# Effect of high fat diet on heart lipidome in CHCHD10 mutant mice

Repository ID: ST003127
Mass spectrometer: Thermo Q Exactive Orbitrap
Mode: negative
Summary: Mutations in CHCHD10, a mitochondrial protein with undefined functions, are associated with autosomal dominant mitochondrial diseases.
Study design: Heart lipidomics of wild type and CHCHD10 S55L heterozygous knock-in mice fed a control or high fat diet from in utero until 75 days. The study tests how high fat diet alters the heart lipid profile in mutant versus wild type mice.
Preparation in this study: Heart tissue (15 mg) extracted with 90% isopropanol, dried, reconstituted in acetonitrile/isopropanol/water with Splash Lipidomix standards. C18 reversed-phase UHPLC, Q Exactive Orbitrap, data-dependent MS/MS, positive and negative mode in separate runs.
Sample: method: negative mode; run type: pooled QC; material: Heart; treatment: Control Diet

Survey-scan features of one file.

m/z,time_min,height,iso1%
872.552,14.13,8.3e4,-
1010.535,14.14,7.4e5,-
959.535,14.14,5.9e5,50
932.519,14.14,3.3e5,62
1072.504,14.14,2.3e5,45
994.519,14.14,1.1e5,-
1140.492,14.14,9.6e4,-
650.948,14.14,8.9e4,-
1020.492,14.14,8.8e4,-
313.078,14.14,8.5e4,-
928.536,14.14,8.0e4,-
1062.498,14.15,1.4e5,-
218.520,14.15,1.4e5,-
1023.494,14.15,1.3e5,73
877.215,14.17,4.0e5,-
1576.112,14.17,1.2e5,-
1166.990,14.17,1.1e5,-
798.528,14.17,8.8e5,43
1004.518,14.17,5.3e5,-
1011.539,14.17,4.7e5,-
1027.523,14.17,1.9e5,-
990.542,14.17,1.2e5,-
293.176,14.18,5.0e5,-
878.216,14.19,3.9e5,80
1022.491,14.19,2.3e5,-
1266.983,14.19,2.1e5,-
747.556,14.20,2.6e5,-
782.533,14.20,8.9e4,-
814.537,14.21,8.9e5,-
868.534,14.21,1.3e5,-
874.490,14.22,5.8e5,-
875.475,14.22,3.8e5,-
1061.494,14.22,1.6e5,-
749.545,14.22,2.0e5,-
873.873,14.22,1.7e5,-
800.536,14.22,1.5e5,-
816.544,14.23,2.4e5,-
786.506,14.23,1.8e5,-
1575.108,14.23,1.2e5,-
988.538,14.24,3.2e5,-
731.487,14.24,1.8e5,-
1079.536,14.24,1.6e5,-
926.531,14.25,6.6e5,55
815.540,14.26,6.5e5,-
893.556,14.26,4.4e5,-
1466.971,14.26,2.2e5,-
218.893,14.26,1.8e5,-
958.522,14.27,4.6e5,-
218.642,14.27,4.3e5,-
1005.522,14.27,3.5e5,-
989.540,14.27,2.5e5,-
309.170,14.27,8.9e4,-
1165.987,14.27,4.0e5,-
1015.639,14.27,3.9e5,62
1020.492,14.27,8.0e4,-
1023.492,14.28,2.2e5,-
934.520,14.28,1.5e5,-
944.553,14.29,8.2e5,27
691.001,14.29,2.8e5,-
218.768,14.29,2.3e5,-
814.507,14.29,1.7e5,-
1026.506,14.29,1.9e5,-
867.534,14.30,4.4e5,-
233.154,14.31,1.6e5,-
633.495,14.32,1.5e5,-
735.479,14.34,3.6e5,-
1072.503,14.34,1.6e5,-
632.493,14.35,2.9e5,-
694.994,14.36,2.1e5,-
216.497,14.36,1.3e5,-
734.476,14.37,8.2e5,-
790.502,14.37,1.8e5,-
225.040,14.37,1.5e5,-
795.515,14.38,4.5e5,38
379.268,14.38,1.4e5,-
993.492,14.40,2.5e5,-
1012.541,14.40,1.4e5,-
861.490,14.40,9.2e4,-
857.433,14.41,2.7e5,-
634.882,14.41,1.2e5,-
861.531,14.41,2.5e5,-
1023.490,14.41,1.0e5,-
942.495,14.42,3.3e5,-
987.476,14.42,2.1e5,-
915.476,14.42,1.6e5,-
1027.522,14.42,1.2e5,-
745.503,14.42,1.1e5,-
214.383,14.42,1.1e5,-
893.535,14.43,1.6e5,-
814.514,14.43,1.3e5,-
827.556,14.43,2.0e5,-
841.534,14.44,2.4e5,-
994.495,14.44,1.5e5,-
988.480,14.44,1.3e5,-
588.467,14.45,3.0e5,48
944.500,14.46,1.5e5,-
271.046,14.47,1.6e5,-
217.597,14.47,9.4e4,-
878.495,14.48,2.2e5,54
764.515,14.49,1.5e5,-
248.921,14.49,1.5e5,-
1087.495,14.49,1.3e5,-
943.498,14.50,2.1e5,-
1081.480,14.50,1.5e5,-
985.460,14.50,1.4e5,-
1035.482,14.50,1.3e5,-
221.011,14.50,1.1e5,-
242.176,14.50,9.2e4,-
968.511,14.51,5.8e5,-
1065.994,14.51,1.3e5,-
804.519,14.51,1.3e5,-
736.492,14.52,2.9e5,-
634.881,14.52,1.2e5,-
895.482,14.52,9.4e4,-
823.540,14.53,2.0e5,-
983.459,14.53,1.9e5,-
816.518,14.53,1.6e5,-
294.178,14.53,1.2e5,-
231.931,14.53,4.8e5,-
819.517,14.53,1.8e5,70
981.506,14.53,1.5e5,-
969.515,14.55,3.7e5,49
967.496,14.55,2.6e5,-
1020.512,14.55,2.6e5,44
1014.496,14.55,2.1e5,-
1024.461,14.55,1.3e5,-
763.503,14.56,4.2e5,-
769.501,14.56,2.4e5,-
917.536,14.56,1.4e5,-
297.152,14.56,1.3e5,-
1590.052,14.56,1.2e5,103
844.454,14.56,1.1e5,-
220.886,14.57,2.3e5,-
941.492,14.58,3.2e5,-
845.469,14.58,3.2e5,58
746.553,14.58,2.8e5,42
896.466,14.58,2.7e5,-
830.487,14.58,2.2e5,-
1273.753,14.58,1.6e5,-
1019.509,14.59,4.9e5,-
1013.492,14.59,3.0e5,-
890.450,14.59,1.4e5,-
768.497,14.60,4.3e5,-
1271.747,14.60,3.0e5,-
346.055,14.60,1.4e5,-
916.532,14.60,2.9e5,-
1003.491,14.60,1.4e5,-
1166.991,14.60,1.4e5,-
309.170,14.60,9.7e4,-
602.892,14.60,8.0e4,-
842.514,14.61,2.1e5,-
1036.496,14.61,1.8e5,-
823.488,14.61,1.3e5,-
764.501,14.61,1.1e5,-
1522.994,14.61,1.1e5,-
799.538,14.61,8.7e4,-
829.483,14.62,5.1e5,-
954.532,14.62,1.2e5,-
984.525,14.62,8.1e4,-
1272.749,14.62,2.2e5,-
806.534,14.62,2.1e5,67
892.555,14.62,1.6e5,-
236.105,14.62,1.2e5,-
249.977,14.62,1.1e5,-
891.454,14.62,8.2e4,-
838.516,14.62,8.2e4,-
924.576,14.63,5.8e5,66
897.470,14.63,1.4e5,-
854.494,14.63,1.3e5,-
347.039,14.63,9.0e4,-
880.450,14.63,8.5e4,-
1288.736,14.63,8.1e4,-
988.538,14.63,8.1e4,-
858.474,14.63,8.1e4,-
797.534,14.64,3.8e5,61
836.524,14.64,1.3e5,-
911.556,14.64,1.7e5,-
950.591,14.64,1.2e5,-
1197.747,14.65,1.2e5,-
1011.539,14.65,9.7e4,-
958.437,14.65,8.2e4,-
909.550,14.67,8.5e5,62
818.450,14.67,1.4e5,-
843.520,14.67,1.2e5,-
926.510,14.67,1.1e5,-
447.379,14.67,9.9e4,-
294.178,14.67,8.4e4,-
878.592,14.67,1.4e5,-
932.518,14.67,8.0e4,-
446.376,14.70,2.8e5,-
786.507,14.71,1.0e5,-
265.147,14.72,8.3e4,-
254.064,14.72,8.2e4,-
693.471,14.73,2.9e5,35
271.054,14.74,1.1e5,-
838.552,14.75,3.5e5,-
918.495,14.75,2.8e5,-
986.482,14.75,1.0e5,-
902.509,14.75,3.7e5,-
969.492,14.75,1.7e5,69
853.534,14.75,1.6e5,38
904.532,14.76,2.3e5,51
804.480,14.77,1.0e5,-
917.482,14.77,1.1e5,-
919.499,14.77,1.0e5,-
826.516,14.77,9.5e4,-
891.479,14.77,9.5e4,-
1566.961,14.78,1.1e5,-
901.507,14.79,8.4e5,-
968.563,14.79,2.3e5,-
903.513,14.79,1.6e5,-
784.504,14.79,1.6e5,-
907.535,14.79,1.2e5,-
963.477,14.79,1.1e5,62
791.519,14.80,1.3e5,-
839.554,14.80,8.6e4,-
748.513,14.81,2.7e5,41
225.040,14.81,1.3e5,-
868.531,14.82,2.5e5,81
1054.523,14.82,1.2e5,-
817.535,14.83,2.1e5,50
969.566,14.83,1.1e5,-
792.515,14.83,9.5e4,-
997.672,14.83,8.8e4,-
902.581,14.85,4.1e5,-
1003.520,14.85,1.7e5,-
890.548,14.85,1.0e5,-
908.518,14.86,2.5e5,-
917.567,14.86,1.2e5,-
832.551,14.87,2.2e5,-
996.670,14.87,1.1e5,-
998.491,14.87,1.6e5,-
1002.507,14.87,1.4e5,-
809.517,14.88,9.1e5,-
934.521,14.88,3.6e5,-
790.511,14.88,2.2e5,-
695.466,14.88,2.0e5,-
992.642,14.88,1.4e5,-
910.515,14.88,9.1e4,-
987.539,14.89,3.3e5,-
903.533,14.89,2.3e5,-
964.538,14.89,2.1e5,-
1048.504,14.89,1.7e5,67
803.555,14.89,1.5e5,-
935.535,14.90,4.2e5,-
212.643,14.90,2.3e5,-
851.648,14.90,1.4e5,-
980.518,14.92,3.7e5,61
999.492,14.92,1.2e5,-
902.529,14.93,3.6e5,-
1037.493,14.93,1.2e5,-
212.894,14.93,8.9e4,-
986.535,14.93,5.8e5,-
991.639,14.93,2.7e5,-
936.537,14.93,1.9e5,-
1055.534,14.93,1.1e5,-
720.490,14.94,3.7e5,-
791.541,14.94,2.9e5,-
929.526,14.94,1.8e5,-
995.506,14.94,1.6e5,-
965.539,14.94,1.4e5,-
212.768,14.95,1.0e5,-
970.519,14.96,1.1e5,-
1000.490,14.96,1.1e5,-
213.760,14.96,9.4e4,-
1166.989,14.96,9.0e4,-
790.540,14.96,3.5e5,-
896.537,14.96,1.7e5,-
952.526,14.96,1.3e5,-
927.522,14.97,7.3e5,49
944.512,14.97,1.7e5,61
865.576,14.97,9.8e4,-
719.487,14.98,7.4e5,-
221.154,14.98,1.1e5,-
895.533,14.99,2.8e5,-
828.574,14.99,1.0e5,-
1592.068,15.00,6.1e5,-
721.493,15.00,1.1e5,-
1566.964,15.00,1.0e5,-
945.566,15.01,1.3e5,-
204.401,15.01,1.0e5,-
878.581,15.03,7.9e5,19
1594.074,15.03,3.2e5,55
818.538,15.03,1.2e5,-
866.545,15.03,1.2e5,-
837.490,15.03,9.8e4,-
710.477,15.04,1.6e5,-
944.562,15.05,2.9e5,-
1593.070,15.06,6.5e5,-
808.549,15.06,2.9e5,55
892.532,15.06,1.5e5,-
887.434,15.06,1.5e5,-
862.562,15.07,8.1e5,71
856.501,15.07,6.4e5,-
844.466,15.07,4.5e5,-
870.469,15.07,4.3e5,-
973.592,15.07,3.6e5,66
1596.001,15.07,3.6e5,108
1542.052,15.07,2.6e5,96
747.508,15.07,1.8e5,-
787.086,15.07,1.3e5,-
936.436,15.07,1.3e5,-
847.467,15.07,1.1e5,-
868.532,15.09,2.9e5,47
984.453,15.09,2.0e5,-
1566.053,15.09,1.7e5,138
309.170,15.09,1.5e5,-
786.568,15.10,3.1e5,-
886.432,15.10,2.8e5,-
973.441,15.10,2.5e5,61
526.447,15.12,5.6e5,51
884.484,15.12,4.4e5,52
873.490,15.12,1.6e5,-
912.453,15.12,1.3e5,-
650.949,15.12,1.2e5,-
916.465,15.13,5.5e5,63
849.504,15.13,4.3e5,41
543.438,15.13,3.5e5,36
996.578,15.14,1.2e5,-
845.470,15.16,3.0e5,63
934.440,15.16,2.3e5,62
932.440,15.16,2.1e5,64
939.469,15.16,1.6e5,48
938.455,15.16,1.6e5,-
812.485,15.16,1.4e5,-
1475.059,15.16,1.3e5,94
849.547,15.16,1.2e5,-
900.489,15.16,1.2e5,-
907.468,15.16,1.0e5,-
922.483,15.17,9.2e5,46
832.513,15.17,5.3e5,-
765.576,15.17,2.0e5,43
236.105,15.17,1.4e5,-
995.574,15.17,1.3e5,-
985.457,15.17,1.2e5,-
991.477,15.18,1.5e5,-
1544.057,15.18,1.2e5,-
793.516,15.18,9.7e4,-
756.496,15.18,9.7e4,-
764.523,15.18,2.8e5,52
871.533,15.18,1.6e5,-
837.491,15.18,9.1e4,-
795.518,15.19,8.2e5,47
758.497,15.19,3.9e5,54
906.465,15.19,1.5e5,-
990.468,15.20,2.0e5,-
893.558,15.20,1.8e5,-
1524.006,15.21,1.2e5,103
863.506,15.21,8.8e4,-
695.995,15.21,8.1e4,-
872.536,15.22,8.2e4,-
834.565,15.23,2.3e5,52
886.551,15.23,1.4e5,-
891.551,15.24,8.0e4,-
821.470,15.25,1.5e5,-
1398.809,15.25,1.1e5,-
294.178,15.25,9.0e4,-
894.587,15.25,9.0e4,-
798.532,15.25,8.1e4,-
804.480,15.26,3.8e5,50
739.501,15.26,1.4e5,-
271.045,15.26,1.1e5,-
870.585,15.26,8.0e4,-
901.505,15.27,1.1e5,-
347.039,15.27,8.5e4,-
473.282,15.27,8.1e4,-
738.499,15.28,5.8e5,-
1568.067,15.28,2.6e5,95
823.550,15.28,2.4e5,-
854.590,15.28,8.7e4,-
951.521,15.29,1.2e5,-
812.522,15.31,1.1e5,-
872.466,15.31,8.9e4,-
784.513,15.32,4.8e5,-
1024.505,15.32,1.5e5,48
968.563,15.32,1.3e5,-
1030.523,15.32,1.0e5,65
806.493,15.32,1.0e5,-
782.534,15.32,1.0e5,-
806.534,15.32,9.2e4,-
900.576,15.33,7.5e5,64
844.553,15.33,6.2e5,32
831.572,15.33,4.9e5,-
859.568,15.33,3.0e5,-
978.508,15.33,1.5e5,84
1518.053,15.33,1.4e5,100
942.544,15.33,1.3e5,-
779.487,15.33,1.0e5,-
963.539,15.34,2.4e5,-
254.064,15.34,9.4e4,-
914.542,15.34,9.1e4,-
776.523,15.35,1.2e5,71
878.530,15.35,2.5e5,-
967.639,15.35,1.9e5,63
974.491,15.35,1.3e5,-
887.520,15.35,8.2e4,-
816.532,15.36,8.6e5,-
911.535,15.36,3.3e5,-
913.539,15.36,2.2e5,-
958.521,15.36,2.0e5,-
